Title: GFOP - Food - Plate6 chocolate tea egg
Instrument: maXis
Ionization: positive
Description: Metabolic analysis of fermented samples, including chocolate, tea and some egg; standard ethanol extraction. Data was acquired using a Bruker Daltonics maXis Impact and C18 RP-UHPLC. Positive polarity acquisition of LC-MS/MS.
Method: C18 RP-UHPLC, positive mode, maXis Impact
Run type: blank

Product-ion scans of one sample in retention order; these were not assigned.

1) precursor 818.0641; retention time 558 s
125.0000 (4.2); 146.9804 (6.6); 184.0728 (100.0); 185.0762 (9.6); 645.4835 (11.8); 769.4789 (10.8); 770.4769 (4.3); 806.5717 (11.1); 807.5766 (5.2)

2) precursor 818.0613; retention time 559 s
146.9817 (4.7); 184.0728 (100.0); 185.0759 (7.1); 645.4877 (12.0); 646.4857 (4.2); 769.4788 (10.8); 806.5668 (9.8); 807.5773 (4.9)

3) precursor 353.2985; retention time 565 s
86.0957 (5.3); 124.9972 (14.4); 184.0733 (100.0); 185.0754 (12.9); 264.2680 (23.9); 265.2694 (4.5)

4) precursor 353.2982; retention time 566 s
125.0004 (14.8); 184.0720 (100.0); 185.0756 (13.2); 256.2615 (5.2); 264.2676 (26.5); 265.2737 (8.0); 266.2850 (5.2)

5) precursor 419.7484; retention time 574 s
86.0961 (28.4); 124.9996 (36.5); 131.0032 (15.2); 140.9851 (16.9); 157.0128 (22.9); 163.0148 (90.7); 167.0014 (28.3); 169.0133 (26.9); 181.0278 (24.6); 182.9937 (14.6); 184.0738 (100.0); 186.9886 (14.7); 189.0015 (19.8); 193.0088 (12.9); 205.0150 (12.8); 211.0256 (19.2); 225.0381 (17.5); 358.1701 (20.5)

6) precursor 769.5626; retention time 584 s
146.9806 (8.5); 184.0728 (100.0); 185.0751 (5.0); 597.4852 (6.4); 625.5197 (17.0); 626.5217 (9.4); 627.5342 (16.5); 628.5366 (5.8); 721.4768 (8.2); 758.5696 (8.9); 759.5746 (4.6)

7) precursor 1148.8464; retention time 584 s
146.9816 (9.1); 184.0729 (100.0); 185.0760 (5.0); 597.4853 (9.5); 598.4909 (4.4); 721.4786 (17.8); 722.4816 (7.3); 758.5697 (56.0); 759.5718 (23.0); 760.5762 (6.4); 780.5516 (78.6); 781.5554 (31.7); 782.5593 (8.9)

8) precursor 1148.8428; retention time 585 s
146.9811 (9.3); 184.0732 (100.0); 185.0767 (6.4); 575.5021 (4.3); 597.4854 (10.1); 598.4892 (4.9); 721.4800 (20.4); 722.4824 (7.9); 758.5706 (56.9); 759.5736 (24.3); 760.5776 (6.0); 780.5528 (76.1); 781.5560 (33.5); 782.5567 (7.6)

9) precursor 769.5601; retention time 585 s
146.9809 (9.9); 184.0729 (100.0); 185.0752 (6.0); 575.5040 (6.0); 597.4868 (8.9); 598.4885 (4.4); 625.5185 (16.1); 626.5262 (6.2); 627.5323 (16.9); 628.5390 (6.2); 721.4790 (8.5); 758.5726 (10.3); 759.5738 (5.1)

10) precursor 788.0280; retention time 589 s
184.0732 (100.0); 185.0765 (14.2); 186.0774 (6.0); 478.3291 (11.8); 502.3295 (17.8); 503.3364 (4.0); 575.5035 (4.7); 651.5381 (4.5); 784.5760 (5.4)

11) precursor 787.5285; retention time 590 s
184.0730 (100.0); 185.0758 (13.0); 186.0784 (4.4); 478.3290 (8.9); 502.3283 (10.6); 651.5356 (24.3); 784.5767 (6.0)

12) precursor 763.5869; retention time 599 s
184.0730 (100.0); 185.0763 (25.1); 186.0776 (10.6); 760.5768 (13.7)

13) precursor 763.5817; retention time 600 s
184.0730 (100.0); 185.0760 (25.3); 186.0775 (10.6); 760.5766 (14.2)

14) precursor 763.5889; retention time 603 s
184.0728 (100.0); 185.0760 (24.9); 186.0773 (10.9); 760.5760 (13.9)

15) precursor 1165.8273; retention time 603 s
146.9812 (8.5); 184.0732 (100.0); 185.0731 (4.1); 198.0891 (5.9); 478.3287 (10.7); 502.3285 (22.5); 503.3311 (4.9); 575.5040 (9.9); 597.4855 (5.6); 721.4832 (7.0); 722.4802 (5.9); 723.4892 (4.0); 758.5699 (54.1); 759.5750 (24.0); 780.5518 (60.9); 781.5554 (27.1); 782.5602 (7.4); 1165.8153 (16.1)

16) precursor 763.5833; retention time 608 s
184.0728 (100.0); 185.0760 (25.5); 186.0773 (10.9); 760.5762 (13.6)

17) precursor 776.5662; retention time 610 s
86.0960 (8.0); 146.9812 (100.0); 164.9918 (7.8); 184.0728 (41.5); 387.2895 (8.8); 465.2371 (6.7); 575.5033 (48.3); 576.5068 (12.8); 597.4862 (90.8); 598.4893 (26.7); 637.5542 (13.9); 638.5577 (4.1); 721.4779 (96.3); 722.4809 (28.4)

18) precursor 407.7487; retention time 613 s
86.0961 (40.3); 102.0900 (21.3); 124.9993 (61.0); 131.0020 (24.1); 132.9971 (24.3); 143.0002 (39.0); 155.0009 (21.5); 157.0162 (27.1); 163.0144 (79.8); 174.9908 (46.6); 181.0241 (31.4); 184.0731 (85.8); 185.0102 (48.3); 189.0040 (100.0); 191.0011 (32.2); 199.0289 (24.6); 203.0136 (27.1); 337.1659 (21.8)

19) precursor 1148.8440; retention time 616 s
146.9815 (7.5); 184.0726 (100.0); 185.0765 (7.4); 597.4846 (8.4); 598.4942 (4.1); 721.4779 (17.0); 722.4807 (7.2); 758.5695 (52.7); 759.5726 (23.6); 760.5742 (6.8); 780.5513 (73.7); 781.5541 (31.0); 782.5560 (7.0)

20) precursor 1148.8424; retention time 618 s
146.9815 (8.1); 184.0728 (100.0); 185.0753 (4.6); 597.4856 (12.4); 721.4771 (19.9); 722.4790 (7.8); 758.5700 (49.0); 759.5738 (23.6); 760.5806 (5.2); 780.5520 (81.2); 781.5554 (32.7); 782.5596 (7.5)

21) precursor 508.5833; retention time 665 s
506.5312 (25.5); 508.5822 (100.0)

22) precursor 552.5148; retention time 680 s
119.0842 (5.1); 133.1001 (5.0); 175.1505 (4.8); 241.1964 (7.9); 267.2135 (5.6); 298.3456 (4.1); 338.3443 (5.1); 346.3501 (6.8); 347.3514 (5.6); 460.4530 (10.5); 494.5671 (5.5); 550.6280 (100.0); 552.5115 (25.7)

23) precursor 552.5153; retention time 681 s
133.0996 (4.4); 137.1332 (4.1); 145.0993 (4.9); 173.1344 (6.4); 185.1330 (4.9); 213.1641 (4.8); 241.1949 (8.3); 269.2233 (4.5); 346.3437 (6.8); 364.3603 (5.1); 460.4392 (7.1); 494.5596 (4.5); 520.4877 (7.0); 534.4982 (6.6); 535.5095 (4.3); 550.6274 (100.0); 552.5120 (24.1)

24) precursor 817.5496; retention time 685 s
120.9665 (12.8); 146.9827 (10.0); 164.0083 (53.9); 184.0733 (100.0); 577.5102 (4.6); 635.5018 (16.7); 636.4976 (6.0); 653.5543 (26.0); 654.5592 (9.3); 675.5341 (70.8); 676.5355 (35.4); 677.5442 (8.5); 759.4904 (10.8); 760.4973 (5.3); 773.5084 (49.7); 774.5115 (23.0); 775.5127 (7.6); 817.5547 (44.6)

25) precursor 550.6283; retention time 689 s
133.1004 (1.7); 298.3453 (2.1); 550.6283 (100.0)

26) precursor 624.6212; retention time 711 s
252.2678 (10.9); 264.2681 (100.0); 265.2711 (20.2); 282.2785 (19.5); 604.6027 (7.6); 622.0292 (14.5)

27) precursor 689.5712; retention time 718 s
439.3733 (5.1); 467.4053 (9.8); 489.3882 (7.5); 490.3957 (6.0); 686.4479 (17.9); 686.7985 (19.3); 687.1266 (4.8); 687.4595 (8.5); 687.8084 (6.1); 689.5674 (100.0)

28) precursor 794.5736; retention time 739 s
86.0954 (5.2); 146.9819 (26.7); 184.0728 (100.0); 589.5217 (7.7); 611.5027 (13.5); 612.5001 (7.7); 653.5499 (14.6); 654.5620 (6.8); 731.5078 (4.5); 732.5004 (10.1); 735.4950 (19.5); 736.4927 (8.4); 791.5681 (4.5); 792.5572 (4.7); 794.5662 (28.5)

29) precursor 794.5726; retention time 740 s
146.9808 (24.7); 184.0729 (100.0); 185.0757 (5.4); 589.5223 (7.8); 611.5007 (14.3); 612.5063 (5.5); 653.5493 (12.5); 732.5011 (5.6); 735.4955 (15.4); 736.4910 (6.1); 791.5738 (6.7); 794.5704 (22.8)

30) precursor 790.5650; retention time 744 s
146.9819 (19.1); 184.0731 (100.0); 185.0751 (8.7); 186.0764 (5.0); 585.5265 (4.5); 589.5187 (8.7); 607.5061 (6.2); 611.4998 (9.8); 612.5065 (7.1); 653.5541 (11.6); 731.4936 (27.8); 732.5054 (13.4); 735.4921 (14.4); 736.5009 (4.5); 788.5237 (22.7); 790.5675 (14.9)
